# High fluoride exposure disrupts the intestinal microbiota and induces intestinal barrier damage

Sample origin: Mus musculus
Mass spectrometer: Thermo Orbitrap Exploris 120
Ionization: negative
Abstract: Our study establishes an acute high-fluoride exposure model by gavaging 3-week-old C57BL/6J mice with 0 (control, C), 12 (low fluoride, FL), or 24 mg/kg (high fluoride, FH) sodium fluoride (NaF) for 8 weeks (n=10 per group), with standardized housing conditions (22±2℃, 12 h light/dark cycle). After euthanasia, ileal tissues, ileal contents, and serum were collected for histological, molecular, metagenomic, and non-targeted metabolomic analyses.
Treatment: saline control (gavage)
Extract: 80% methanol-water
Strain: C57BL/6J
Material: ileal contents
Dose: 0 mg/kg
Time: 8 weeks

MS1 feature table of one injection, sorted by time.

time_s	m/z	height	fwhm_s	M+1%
421	604.4932	4.3e5	9	-
421	423.3082	4.2e5	7	29
421	403.1784	4.0e5	2	34
421	567.4614	1.0e6	3	33
421	606.4847	7.9e5	11	-
421	367.1573	6.8e5	3	26
422	508.3396	4.5e5	13	28
422	402.3005	9.1e5	3	31
422	607.4886	4.8e5	8	-
422	380.3154	4.7e5	3	27
423	395.3522	4.5e5	11	-
424	153.8683	4.2e5	6	-
425	716.4413	5.1e5	8	54
425	201.8586	5.7e5	22	-
425	688.4450	9.6e5	11	45
426	407.2465	1.3e6	6	36
426	616.5150	1.8e6	12	41
427	379.3208	1.9e6	6	29
427	706.4103	5.1e5	9	-
428	144.9172	4.0e5	4	-
428	100.9289	6.1e5	3	-
428	144.9155	4.0e5	7	-
429	455.2102	1.1e6	1	37
429	405.1731	1.1e6	1	-
429	429.1939	7.5e5	1	-
429	624.5207	6.4e5	9	43
429	403.1574	5.8e5	1	-
429	482.2646	5.5e5	8	-
429	102.9376	4.9e5	4	-
431	100.9293	4.6e5	3	-
431	428.3162	2.3e6	3	30
431	481.2621	1.7e6	8	-
431	528.2415	7.0e5	3	43
431	377.2720	5.0e5	5	-
431	449.3240	4.7e5	8	-
432	405.1730	1.2e6	4	29
433	399.1836	4.2e5	4	29
434	299.2586	2.8e6	4	20
434	284.8407	5.4e5	14	-
435	579.3894	5.5e5	8	-
436	195.9972	4.0e5	14	-
437	451.3398	8.0e5	11	-
437	312.8355	3.1e6	18	25
437	623.4993	1.9e6	2	29
437	100.9297	1.0e6	2	-
437	601.5163	5.2e5	2	-
437	690.5796	4.0e5	5	-
438	574.4990	1.6e6	4	39
438	890.6910	8.3e5	5	-
438	533.2912	7.8e5	14	38
438	529.3157	5.7e5	5	-
438	495.3135	5.0e5	9	46
438	100.9267	4.8e5	5	-
438	316.9472	4.0e5	3	-
438	523.0701	3.9e5	5	-
438	572.4807	2.1e6	4	42
438	145.9265	1.2e6	6	-
438	656.4553	1.2e6	5	49
438	716.5943	5.3e5	4	55
438	614.4912	5.2e5	4	54
438	100.9068	4.5e5	3	-
438	494.2571	4.0e5	4	-
438	584.5248	3.1e6	3	-
438	100.9289	1.2e6	3	-
438	467.2999	1.0e6	5	-
438	635.4154	8.4e5	4	41
438	409.2252	6.4e5	4	-
438	568.4936	5.8e5	3	50
438	809.4830	4.5e5	5	57
438	100.9403	4.2e5	5	-
438	589.4457	4.2e5	5	-
438	589.4722	4.0e5	4	-
438	394.3318	2.1e6	3	27
438	616.5163	2.0e6	3	33
438	574.4523	1.6e6	4	-
438	113.9260	1.6e6	6	-
438	521.4930	1.3e6	5	39
438	527.3179	1.2e6	4	49
438	479.3183	8.8e5	5	-
438	728.6385	8.1e5	3	43
438	232.9311	7.7e5	4	-
438	624.5217	7.4e5	3	64
438	416.0735	7.3e5	4	-
438	738.5060	6.4e5	3	-
438	559.4702	4.6e5	4	-
438	712.6078	4.5e5	3	-
438	655.1968	4.0e5	4	-
438	766.5381	4.0e5	6	50
439	483.2775	3.1e6	11	36
439	476.2775	2.2e6	4	32
439	99.9257	1.9e6	6	-
439	146.9271	1.3e6	6	-
439	443.2459	1.1e6	3	34
439	726.6241	1.1e6	3	43
439	419.3287	1.1e6	4	31
439	230.0527	1.0e6	4	-
439	689.5211	1.0e6	3	-
439	467.3135	9.6e5	5	-
439	916.6677	7.9e5	4	84
439	194.9055	7.5e5	4	-
439	481.3523	6.1e5	3	-
439	297.1525	6.1e5	3	-
439	944.8633	6.0e5	3	77
439	558.4633	5.9e5	4	-
439	248.9600	5.4e5	6	-
439	602.4456	4.9e5	3	-
439	130.9288	4.7e5	6	-
439	632.5248	4.6e5	3	-
439	665.5213	4.5e5	3	-
439	160.9352	4.3e5	5	-
439	327.2901	4.2e5	3	-
439	712.6445	4.2e5	4	-
439	961.7461	4.2e5	2	-
439	229.9367	4.1e5	4	-
439	874.6963	4.0e5	3	-
439	363.2204	3.9e5	4	-
439	165.0190	2.0e6	4	-
439	100.9377	1.6e6	5	-
439	616.4628	1.6e6	3	41
439	100.9368	1.4e6	5	-
439	479.2775	1.3e6	3	25
439	187.0469	1.2e6	3	-
439	585.5283	1.2e6	3	24
439	187.9415	1.0e6	4	-
439	700.6072	1.0e6	3	46
439	511.3044	7.3e5	5	42
439	215.0324	6.0e5	5	-
439	463.2879	5.6e5	5	-
439	588.4304	5.1e5	3	-
439	876.6775	4.9e5	5	65
439	573.4518	4.7e5	4	-
439	311.2011	4.7e5	3	-
439	466.2739	4.6e5	4	-
439	604.4929	4.5e5	3	-
439	468.3033	4.3e5	5	-
439	144.0412	4.3e5	5	-
439	862.6596	3.9e5	5	-
439	872.6813	3.9e5	4	-
439	716.5214	3.9e5	3	-
439	452.2773	2.4e6	5	-
439	442.1655	1.8e6	4	29
439	865.5010	1.0e6	5	57
439	369.2097	8.9e5	4	29
439	557.4560	7.5e5	4	-
439	661.4678	6.0e5	3	44
439	293.1757	5.9e5	4	-
439	84.9385	5.8e5	6	-
439	602.4818	5.4e5	3	37
439	575.4540	5.4e5	3	-
439	283.1082	5.2e5	3	-
439	369.3367	5.2e5	3	-
439	650.4572	4.9e5	3	65
439	891.6946	4.6e5	4	-
439	889.6797	4.3e5	4	-
440	507.2720	2.4e6	4	25
440	588.4660	1.2e6	3	-
440	358.1603	1.1e6	4	-
440	584.2585	7.7e5	5	23
440	637.4304	5.6e5	3	56
440	690.5240	5.3e5	3	-
440	860.6453	4.1e5	4	-
440	598.4764	2.3e6	4	39
440	376.1277	1.6e6	4	27
440	255.2324	9.6e5	4	30
440	473.2820	8.7e5	8	34
440	418.0708	7.7e5	4	-
440	100.9391	7.2e5	6	-
440	266.1508	6.4e5	5	-
440	419.2558	5.5e5	10	-
440	415.2245	4.5e5	6	-
440	495.2768	4.0e5	4	-
440	597.4840	3.2e6	5	-
440	607.4208	2.4e6	4	48
440	128.9283	1.4e6	7	-
440	102.9377	1.3e6	6	-
440	133.9234	9.9e5	6	-
440	714.5071	9.0e5	4	-
440	311.1681	6.7e5	13	25
440	804.5746	5.6e5	6	-
440	112.9548	5.2e5	3	-
440	498.2281	4.6e5	3	-
440	466.3274	4.4e5	5	-
440	779.5633	4.3e5	5	-
440	307.1577	4.2e5	4	-
440	739.5101	4.2e5	3	-
441	583.2553	2.0e6	4	-
441	375.1334	1.1e6	5	-
441	328.9031	6.5e5	6	-
441	129.0191	5.7e5	6	-
441	833.5173	5.3e5	5	53
441	100.9291	1.1e6	3	-
441	776.5124	4.6e5	8	-
441	623.4993	1.6e6	3	38
441	597.3926	6.0e5	3	-
441	257.8561	5.0e5	3	-
441	430.1939	4.2e5	3	-
441	601.5161	4.0e5	2	-
442	260.9158	1.1e6	3	-
442	459.2252	4.4e5	3	26
443	262.9112	4.3e5	4	-
443	408.8461	1.2e6	3	-
443	761.3278	6.1e5	2	31
443	292.8533	4.2e5	4	-
443	136.8944	4.0e5	3	-
443	551.0935	2.8e6	3	23
443	403.1628	1.6e6	3	22
443	410.8413	9.6e5	3	12
443	555.0853	7.2e5	3	27
444	98.9390	2.6e6	2	-
444	104.9288	1.3e6	3	-
444	701.0194	1.2e6	2	30
444	699.0237	9.9e5	2	31
444	334.8221	5.8e5	3	-
444	298.8646	5.1e5	2	-
444	442.7793	4.9e5	3	-
444	150.9161	4.3e5	3	-
444	638.7152	1.5e6	2	16
444	330.8301	1.1e6	3	-
444	332.8258	1.1e6	3	-
444	196.9215	7.0e5	3	-
444	150.9342	6.8e5	3	-
444	296.8691	6.7e5	2	-
444	440.7815	6.3e5	6	-
444	642.7079	5.5e5	2	21
444	130.9395	5.2e5	3	-
444	558.7722	4.6e5	2	-
444	480.7564	4.3e5	2	-
444	556.7768	4.1e5	2	-
444	848.9503	4.1e5	2	43
444	148.9387	1.6e6	3	-
444	366.7836	1.4e6	3	15
444	636.7192	1.1e6	2	15
444	90.9334	7.9e5	3	-
444	337.8615	1.2e6	2	-
444	626.2240	1.0e6	3	33
444	470.8167	8.3e5	1	-
444	480.3085	7.6e5	5	25
444	189.9312	7.3e5	2	-
444	516.7093	5.6e5	3	21
444	514.7134	5.2e5	3	-
444	472.8125	5.2e5	2	-
444	339.8581	4.9e5	3	-
444	370.7751	4.3e5	3	-
444	357.8488	4.2e5	3	-
445	174.9558	2.1e6	2	-
445	322.8861	2.0e6	2	-
445	362.8744	1.3e6	5	29
445	351.8666	7.4e5	4	18
445	176.8588	6.6e5	5	-
445	324.8817	6.5e5	2	-
445	218.8531	1.9e6	8	-
445	174.8636	1.5e6	6	-
445	486.7886	1.3e6	2	26
445	220.8487	7.4e5	5	-
445	323.8719	5.2e5	3	-
445	320.8858	5.0e5	2	-
445	174.9257	4.5e5	8	-
446	571.2882	3.1e6	5	28
446	91.0035	2.4e6	5	-
446	374.1313	5.3e5	2	28
446	810.5484	4.5e5	5	55
446	478.2930	1.8e6	10	24
446	438.7835	1.3e6	4	19
446	129.9361	3.0e6	4	-
446	484.7887	6.4e5	3	-
446	364.7830	5.5e5	6	-
446	349.8664	4.6e5	5	-
446	181.0714	4.2e5	26	-
446	85.9464	3.9e5	4	-
447	624.2235	1.2e6	6	39
447	221.0852	5.1e5	7	-
447	121.9994	1.6e6	19	5
447	149.9942	6.4e5	26	-
447	514.2837	5.8e5	7	-
447	403.7860	4.2e5	6	-
448	119.9073	1.2e6	7	-
448	501.0876	5.3e5	5	-
448	464.7085	4.5e5	5	35
448	112.9854	2.6e6	7	-
448	136.8914	1.3e6	5	-
448	260.1083	8.9e5	6	-
448	256.8458	5.4e5	3	-
448	161.9133	5.2e5	4	-
448	219.8324	4.2e5	3	-
449	314.7832	1.7e6	3	18
449	246.8634	1.7e6	6	-
449	201.8587	1.2e6	3	-
449	288.8583	1.2e6	6	10
449	244.8483	9.9e5	3	-
449	299.7757	8.1e5	3	-
449	198.8640	5.8e5	3	-
449	414.7081	5.4e5	3	26
449	317.6400	4.9e5	10	-
449	272.7882	3.9e5	3	-
449	261.8505	2.8e6	6	-
449	416.7029	2.5e6	2	38
449	217.8536	2.5e6	3	-
449	234.8195	2.4e6	2	-
449	257.8560	1.2e6	6	-
449	214.8589	1.2e6	3	-
449	494.7887	9.9e5	7	24
449	236.8166	9.1e5	3	-
449	305.1241	8.9e5	10	-
449	462.7081	8.5e5	4	30
449	433.7053	5.7e5	4	-
449	235.8274	5.6e5	3	-
449	488.6332	5.2e5	3	43
449	235.8196	4.7e5	3	-
449	135.8945	4.7e5	5	-
449	197.8563	4.4e5	3	-
449	287.7753	4.3e5	3	-
449	227.9001	4.2e5	3	-
449	341.7177	4.0e5	2	-
449	346.5789	3.9e5	5	-
449	255.7905	3.9e5	3	-
449	306.7492	7.2e5	3	-
449	434.7134	6.6e5	4	-
449	253.7934	5.9e5	3	-
449	262.8506	4.7e5	5	-
449	155.8653	4.4e5	4	-
449	295.7360	4.0e5	2	-
450	197.8076	1.3e6	2	-
450	280.8245	1.2e6	5	-
450	195.8105	1.1e6	2	-
450	199.8047	6.9e5	2	-
450	153.8682	5.6e5	5	-
450	236.8344	5.0e5	4	-
450	436.7836	5.0e5	8	-
450	297.7327	4.4e5	2	-
450	282.8215	4.0e5	4	-
450	121.9044	4.0e5	7	-
450	91.0035	2.7e6	4	-
450	466.7939	8.5e5	8	-
450	163.8970	2.0e6	7	-
450	165.8941	7.5e5	7	-
450	287.6113	6.1e5	5	43
451	407.7803	7.7e5	7	20
451	362.7830	5.3e5	8	-
451	294.6008	4.8e5	3	38
452	91.0035	3.0e6	2	-
452	288.6190	1.7e6	10	33
452	295.6086	9.2e5	6	35
452	116.9306	7.4e5	2	-
452	199.9964	1.6e6	4	19
452	102.9486	8.8e5	14	-
452	594.2405	8.0e5	7	29
452	297.6148	7.8e5	7	42
452	656.7138	5.6e5	7	29
452	228.0095	1.2e6	3	21
452	207.9938	1.1e6	5	17
452	213.9757	7.5e5	4	18
452	308.8640	5.3e5	11	-
453	334.8627	4.8e5	13	-
453	511.7917	6.4e5	8	-
454	188.9328	6.5e5	16	-
454	482.7885	6.2e5	9	-
454	180.8993	9.4e5	16	-
454	136.9095	3.9e5	19	-
455	326.8293	6.7e5	12	-
455	453.7856	5.0e5	15	-
455	227.8940	2.4e6	28	3
456	132.8676	6.1e5	9	-
457	206.9724	6.4e5	15	-
457	134.8649	4.7e5	8	-
458	187.8608	4.3e5	10	-
458	75.0086	9.8e5	18	-
459	178.9774	4.5e5	18	-
463	75.0086	9.5e5	1	-
464	307.8553	2.5e6	30	-
464	309.8556	4.6e5	29	-
466	297.8266	5.2e5	29	-
466	89.0242	2.6e6	19	-
467	145.9305	2.6e6	21	-
468	199.8990	7.2e5	27	-
468	96.9599	8.6e5	8	-
469	498.7831	9.9e5	19	-
469	197.9020	2.1e6	27	2
469	125.8729	1.2e6	28	-
469	75.0086	1.1e6	6	-
470	205.9355	5.7e5	20	-
471	233.9303	1.4e6	22	-
471	75.0086	1.1e6	1	-
472	163.9410	4.9e5	19	-
474	209.8334	2.1e6	24	-
475	75.0086	1.2e6	2	-
475	96.9599	1.1e6	5	-
476	96.9599	1.1e6	2	-
476	198.9360	9.4e5	20	-
477	453.2850	6.6e5	19	-
478	89.0242	3.0e6	10	-
478	96.9599	1.1e6	1	-
479	96.9599	1.1e6	1	-
480	195.8105	2.3e6	13	-
